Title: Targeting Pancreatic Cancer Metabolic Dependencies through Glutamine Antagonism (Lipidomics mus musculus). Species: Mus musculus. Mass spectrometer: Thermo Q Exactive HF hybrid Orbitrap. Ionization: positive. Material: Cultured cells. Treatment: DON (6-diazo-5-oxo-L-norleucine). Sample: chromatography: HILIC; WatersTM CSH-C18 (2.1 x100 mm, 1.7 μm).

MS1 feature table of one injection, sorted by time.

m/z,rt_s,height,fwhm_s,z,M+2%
372.183,865,2.2e4,28,-,-
468.389,865,2.1e4,73,-,-
879.579,866,2.0e5,7,1,-
590.463,866,1.9e5,75,1,-
688.488,866,1.5e5,11,1,-
810.576,866,1.4e5,6,2,-
810.635,866,9.9e4,8,-,-
852.561,866,7.2e4,4,-,-
848.651,866,3.6e4,5,-,-
618.410,866,3.0e4,16,-,-
420.278,866,2.5e4,50,-,-
647.499,866,1.9e4,15,-,-
770.569,868,2.0e5,8,1,-
802.571,868,1.2e5,5,-,-
732.589,868,5.9e4,8,-,-
619.515,868,2.9e4,38,-,-
608.524,869,1.2e5,7,1,-
684.556,869,1.1e5,7,-,-
689.511,869,8.5e4,4,-,-
826.631,869,4.6e4,8,1,-
792.550,869,4.5e4,7,1,-
601.480,869,3.2e4,11,-,-
534.451,869,2.6e4,11,-,-
589.492,869,2.4e4,11,-,-
1265.843,870,1.5e5,5,-,-
561.523,870,1.1e5,5,-,-
1287.825,870,9.6e4,5,-,-
831.483,870,9.4e4,5,-,-
754.535,870,6.8e4,5,-,-
1454.090,870,6.3e4,4,1,-
613.479,870,6.3e4,7,-,-
860.613,870,5.1e4,5,1,-
800.511,870,3.5e4,5,-,-
501.498,870,2.1e4,22,-,-
799.509,870,1.7e4,9,-,-
762.480,870,1.6e4,5,-,-
796.521,872,1.6e5,6,-,-
834.597,872,1.3e5,6,-,-
800.555,872,1.2e5,6,1,-
758.569,872,7.2e4,8,1,-
618.512,872,6.5e4,47,-,-
822.537,872,5.2e4,5,-,-
512.503,872,2.4e4,15,-,-
687.449,872,2.2e4,42,-,-
569.384,872,1.8e4,8,-,-
429.368,872,1.6e4,8,-,-
449.352,872,1.5e4,7,-,-
772.522,873,1.3e5,6,1,-
521.453,873,6.5e4,4,-,-
639.495,873,5.6e4,8,-,-
499.471,873,5.4e4,9,-,-
857.499,873,4.8e4,4,-,-
481.461,873,4.3e4,4,-,-
555.889,873,3.4e4,16,-,-
599.460,873,3.1e4,7,-,-
593.905,873,3.0e4,10,-,-
587.539,873,2.3e4,8,-,-
649.537,875,1.8e5,7,1,-
644.582,875,7.1e4,7,-,-
609.545,875,5.7e4,6,-,-
355.148,875,2.6e4,5,-,-
473.264,876,8.6e4,346,-,-
525.487,876,7.2e4,6,-,-
547.469,876,5.8e4,13,-,-
529.391,876,2.5e4,55,-,-
414.230,876,1.9e4,24,-,-
563.539,877,2.1e5,6,-,-
537.878,877,1.3e5,10,-,-
742.574,877,1.0e5,6,-,-
429.088,877,8.9e4,12,1,-
754.280,877,8.8e4,14,1,49
784.621,877,8.7e4,6,-,-
1430.090,877,6.9e4,9,-,-
618.545,877,6.0e4,9,-,-
685.608,877,5.7e4,9,-,-
538.161,877,5.4e4,51,1,-
740.265,877,4.1e4,13,-,-
686.448,877,3.7e4,39,-,-
741.265,877,3.4e4,13,-,-
507.476,877,3.3e4,12,-,-
712.233,877,3.2e4,13,-,-
668.262,877,3.2e4,13,-,-
669.178,877,3.1e4,13,-,-
537.915,877,2.4e4,18,-,-
517.424,877,2.3e4,61,-,-
492.262,877,2.0e4,46,-,-
405.347,877,1.8e4,41,-,-
359.240,877,1.8e4,37,-,-
399.250,877,1.6e4,12,-,-
523.471,879,2.0e5,6,-,-
776.556,879,2.0e5,6,1,-
522.596,879,1.8e5,10,1,-
589.555,879,1.0e5,6,-,-
355.069,879,9.5e4,67,1,16
766.580,879,7.9e4,61,1,-
537.164,879,7.8e4,93,-,-
798.537,879,5.2e4,5,-,-
859.514,879,3.7e4,12,-,-
794.583,879,2.5e4,10,-,-
393.290,879,1.6e4,29,-,-
767.556,879,1.6e4,12,-,-
826.571,880,1.6e5,6,1,-
550.910,880,1.3e5,361,-,-
634.540,880,1.1e5,6,1,-
796.584,880,1.1e5,9,1,-
868.555,880,1.0e5,6,1,-
823.605,880,9.1e4,6,-,-
921.590,880,8.8e4,12,1,-
533.884,880,7.9e4,14,-,-
852.586,880,5.7e4,8,-,-
535.883,880,4.3e4,16,-,-
856.689,880,2.9e4,8,-,-
556.529,880,2.1e4,18,-,-
587.444,880,1.6e4,16,-,-
372.100,880,1.5e4,42,-,-
605.454,882,1.4e5,7,1,-
864.646,882,1.4e5,6,1,-
567.497,882,8.7e4,6,-,-
740.558,882,6.6e4,9,-,-
918.627,882,6.2e4,9,-,-
716.520,882,2.4e4,23,-,-
521.117,882,1.9e4,26,-,-
395.311,882,1.6e4,47,-,-
665.511,884,1.1e5,4,-,-
674.457,884,3.6e4,7,-,-
809.619,884,3.4e4,9,-,-
820.618,885,9.3e4,18,1,-
675.553,885,6.4e4,10,1,-
691.526,885,2.8e4,5,-,-
558.433,885,1.8e4,30,-,-
482.404,885,1.8e4,102,-,-
870.654,885,1.7e4,6,-,-
575.503,886,2.2e5,6,1,-
536.165,886,2.1e5,97,-,-
786.636,886,1.7e5,13,1,-
782.602,886,1.5e5,8,1,-
631.469,886,1.3e5,11,1,-
593.513,886,6.1e4,6,1,-
551.503,886,4.5e4,18,-,-
572.449,886,4.0e4,20,1,-
573.484,886,3.8e4,16,1,-
673.453,886,3.8e4,17,-,-
849.676,886,3.3e4,14,-,-
613.475,886,3.1e4,18,-,-
867.579,886,2.9e4,5,-,-
808.618,886,2.5e4,12,-,-
630.543,886,2.1e4,5,-,-
1146.325,887,1.2e5,5,1,102
778.572,887,1.1e5,6,1,-
1188.352,887,9.5e4,5,1,68
1187.351,887,8.0e4,5,-,-
462.361,887,2.7e4,156,-,-
361.234,887,2.5e4,29,-,-
479.443,887,2.4e4,42,-,-
822.635,889,7.3e4,11,-,-
776.615,889,6.0e4,5,-,-
862.628,889,5.3e4,6,1,-
457.461,889,3.0e4,58,-,-
743.577,889,2.7e4,7,-,-
681.577,889,2.1e4,11,-,-
796.620,890,1.4e5,5,1,-
618.545,890,4.3e4,6,-,-
1182.792,890,3.2e4,4,-,-
388.253,890,2.1e4,129,-,-
478.177,890,1.9e4,13,-,-
714.587,890,1.8e4,33,-,-
512.503,890,1.6e4,25,-,-
407.210,890,1.6e4,27,-,-
430.433,890,1.5e4,29,-,-
875.510,891,1.6e5,6,1,-
605.549,891,1.2e5,6,-,-
804.632,891,1.2e5,4,-,-
611.608,891,1.1e5,6,-,-
809.650,891,1.0e5,4,1,-
776.555,891,8.6e4,7,-,-
601.518,891,6.3e4,7,-,-
872.636,891,5.1e4,8,1,-
738.540,891,4.8e4,8,-,-
794.566,891,4.7e4,7,1,-
783.653,891,4.4e4,11,-,-
822.600,891,4.3e4,6,-,-
665.262,891,4.1e4,11,1,-
389.292,891,2.0e4,34,-,-
799.509,891,1.7e4,16,-,-
534.451,891,1.5e4,9,-,-
520.311,891,1.5e4,14,-,-
778.615,893,1.8e5,6,-,-
796.585,893,5.6e4,4,-,-
607.209,893,3.8e4,9,1,-
644.560,893,2.5e4,6,-,-
686.437,893,2.1e4,25,-,-
456.191,893,1.7e4,20,-,-
560.949,893,1.6e4,23,-,-
547.399,893,1.4e4,10,-,-
641.511,894,2.2e5,7,1,-
846.619,894,1.1e5,7,1,-
622.588,894,9.3e4,5,1,-
564.534,894,8.6e4,5,1,-
677.582,894,6.6e4,8,1,-
848.651,894,6.3e4,7,1,-
638.608,894,6.3e4,11,1,-
700.566,894,6.1e4,7,1,-
668.618,894,4.1e4,11,1,-
705.523,894,3.5e4,8,-,-
657.485,894,2.4e4,15,-,-
868.601,894,2.4e4,7,-,-
619.529,894,1.8e4,9,-,-
521.454,894,1.5e4,25,-,-
813.683,896,1.9e5,12,1,-
630.566,896,1.4e5,5,-,-
618.581,896,7.5e4,5,-,-
830.647,896,7.5e4,8,1,-
660.556,896,7.5e4,5,-,-
835.665,896,6.5e4,12,1,-
808.665,896,6.1e4,4,1,-
533.492,896,2.4e4,16,-,-
384.207,896,2.3e4,179,-,-
501.498,896,1.4e4,22,-,-
821.649,897,1.8e5,5,1,-
746.605,897,9.5e4,5,1,-
820.618,897,8.2e4,5,-,-
800.553,897,5.1e4,8,1,-
779.574,897,4.7e4,6,-,-
831.694,897,4.1e4,5,-,-
592.565,897,3.7e4,7,-,-
455.311,897,1.5e4,21,-,-
782.649,898,6.8e4,6,-,-
740.556,898,6.5e4,5,-,-
803.659,898,6.4e4,5,-,-
744.590,898,5.1e4,10,1,-
647.500,898,4.8e4,4,-,-
866.663,898,3.3e4,9,1,-
773.652,899,2.2e5,5,-,-
802.631,899,2.0e5,13,1,51
782.605,899,1.8e5,6,-,-
780.589,899,1.7e5,6,1,-
828.646,899,1.2e5,8,1,-
804.588,899,7.8e4,6,1,-
879.580,899,6.4e4,6,1,-
802.572,899,6.1e4,6,-,-
795.634,899,6.0e4,5,-,-
539.503,899,3.4e4,8,-,-
561.485,899,3.3e4,6,-,-
824.612,899,3.3e4,13,-,-
632.561,899,2.4e4,5,-,-
824.552,899,2.1e4,9,-,-
572.524,901,7.2e4,5,-,-
577.480,901,4.9e4,6,-,-
825.683,901,4.6e4,5,-,-
537.487,901,1.9e4,9,-,-
570.547,902,1.9e5,5,-,-
776.555,902,1.1e5,5,1,-
626.513,902,6.9e4,4,-,-
603.495,903,1.4e5,5,1,-
662.571,903,1.0e5,5,-,-
679.431,903,8.0e4,10,1,-
855.580,903,7.5e4,7,1,-
648.603,903,5.7e4,4,-,-
590.549,903,5.3e4,7,1,-
563.503,903,4.5e4,5,-,-
737.483,903,1.8e4,13,-,-
908.614,903,1.7e4,10,-,-
414.269,903,1.7e4,33,-,-
471.477,903,1.7e4,26,-,-
708.511,903,1.5e4,26,-,-
822.634,905,1.6e5,13,1,-
587.548,905,1.1e5,8,1,-
666.687,905,8.6e4,7,1,-
564.429,905,1.5e4,15,-,-
685.587,906,2.1e5,5,1,-
782.604,906,2.0e5,7,1,-
624.556,906,1.8e5,7,1,-
552.534,906,1.4e5,5,1,-
610.588,906,1.3e5,5,-,-
629.511,906,1.0e5,7,1,-
652.671,906,8.9e4,8,1,-
854.577,906,6.4e4,8,-,-
797.120,906,6.0e4,5,-,-
832.689,906,6.0e4,7,1,-
812.592,906,5.0e4,7,1,-
966.573,906,4.8e4,7,1,-
878.621,906,4.7e4,7,-,-
385.273,906,4.3e4,10,-,-
665.582,906,3.9e4,8,1,-
939.554,906,3.7e4,8,1,-
812.652,906,3.4e4,4,-,-
872.603,906,2.6e4,7,-,-
897.569,906,2.0e4,7,-,-
784.665,906,1.7e4,10,-,-
670.576,907,2.1e5,5,1,-
675.532,907,1.7e5,5,1,-
824.653,907,1.1e5,5,1,-
711.603,907,1.0e5,7,1,-
653.550,907,9.8e4,5,1,-
1262.371,907,9.8e4,5,1,-
1220.343,907,8.0e4,5,-,-
850.670,907,8.0e4,8,1,-
625.516,907,2.9e4,6,-,-
745.557,907,2.0e4,18,-,-
582.544,907,1.6e4,8,-,-
371.162,907,1.5e4,17,-,-
1221.344,908,1.1e5,5,1,80
778.571,908,9.1e4,5,1,-
1261.369,908,7.8e4,5,-,-
1265.367,908,4.4e4,5,-,-
800.554,908,4.3e4,5,-,-
565.519,908,2.2e4,9,-,-
758.482,908,2.0e4,29,-,-
460.472,908,1.7e4,45,-,-
587.500,908,1.6e4,9,-,-
686.571,910,1.1e5,5,-,-
691.526,910,7.8e4,5,-,-
577.518,910,4.8e4,8,-,-
599.500,910,4.6e4,6,-,-
760.584,910,3.9e4,6,-,-
594.545,910,3.0e4,8,-,-
586.464,910,2.9e4,18,-,-
728.602,910,2.1e4,12,-,-
620.597,910,2.0e4,6,-,-
627.491,910,1.8e4,14,-,-
351.250,910,1.6e4,16,-,-
774.537,911,1.7e5,5,1,-
537.878,911,1.6e5,8,-,-
972.733,911,9.8e4,5,1,-
801.683,911,8.6e4,5,-,-
597.936,911,6.7e4,9,-,-
859.515,911,6.3e4,5,-,-
994.715,911,5.7e4,8,-,-
796.665,911,3.9e4,8,-,-
907.611,911,3.2e4,17,-,-
555.889,911,3.1e4,27,-,-
535.883,911,2.6e4,27,-,-
736.610,911,2.6e4,14,-,-
602.979,911,1.5e4,8,-,-
618.545,912,9.1e4,5,-,-
361.273,912,8.5e4,5,-,-
639.639,912,7.0e4,8,-,-
574.516,912,6.9e4,6,-,-
531.440,912,5.1e4,23,-,-
728.494,912,4.6e4,50,1,-
781.591,912,3.7e4,16,-,-
848.649,912,3.5e4,8,-,-
589.493,912,3.0e4,18,-,-
677.583,912,2.1e4,5,-,-
636.555,914,1.9e5,7,1,-
828.298,914,1.2e5,10,-,-
829.299,914,1.1e5,7,1,28
641.511,914,9.9e4,5,-,-
763.640,914,5.2e4,6,-,-
415.036,914,3.8e4,7,-,-
815.284,914,3.6e4,8,-,-
814.283,914,3.5e4,10,-,-
503.107,914,3.2e4,10,-,-
816.281,914,3.1e4,7,-,-
593.941,914,3.0e4,38,-,-
593.905,914,2.5e4,20,-,-
596.591,914,2.3e4,38,-,-
603.461,914,2.2e4,60,-,-
615.179,914,2.0e4,46,-,-
418.310,914,1.8e4,47,-,-
478.177,914,1.6e4,15,-,-
893.623,915,1.1e5,5,-,-
917.668,915,9.5e4,5,-,-
911.650,915,5.5e4,9,-,-
907.635,915,5.3e4,10,-,-
1005.620,915,4.9e4,5,-,-
978.601,915,4.8e4,12,-,-
786.636,915,4.1e4,9,-,-
421.321,915,2.2e4,53,-,-
573.484,915,1.6e4,15,-,-
677.568,917,2.0e5,8,1,12
851.638,917,1.4e5,6,1,-
865.647,917,1.2e5,6,-,-
672.613,917,9.5e4,6,1,-
864.643,917,8.7e4,7,2,-
823.661,917,7.9e4,9,-,-
713.640,917,6.9e4,8,-,-
637.576,917,6.4e4,6,-,-
776.553,917,5.7e4,11,1,-
426.318,917,5.2e4,6,-,-
806.606,917,3.4e4,20,-,-
724.515,917,2.5e4,39,-,-
861.530,917,2.3e4,6,-,-
473.398,917,2.1e4,11,-,-
504.352,917,1.5e4,22,-,-
590.533,918,1.5e5,12,1,-
475.414,918,1.4e5,14,1,-
838.628,918,1.3e5,7,1,-
419.351,918,6.9e4,17,1,-
553.458,918,6.4e4,46,1,-
868.612,918,5.4e4,6,-,-
923.605,918,4.2e4,7,-,-
538.538,918,2.2e4,33,-,-
795.588,918,2.0e4,10,-,-
405.245,918,1.9e4,112,-,-
594.508,918,1.8e4,6,-,-
620.560,920,2.1e5,6,1,-
611.571,920,1.5e5,8,-,-
839.698,920,1.3e5,7,-,-
661.587,920,1.0e5,5,-,-
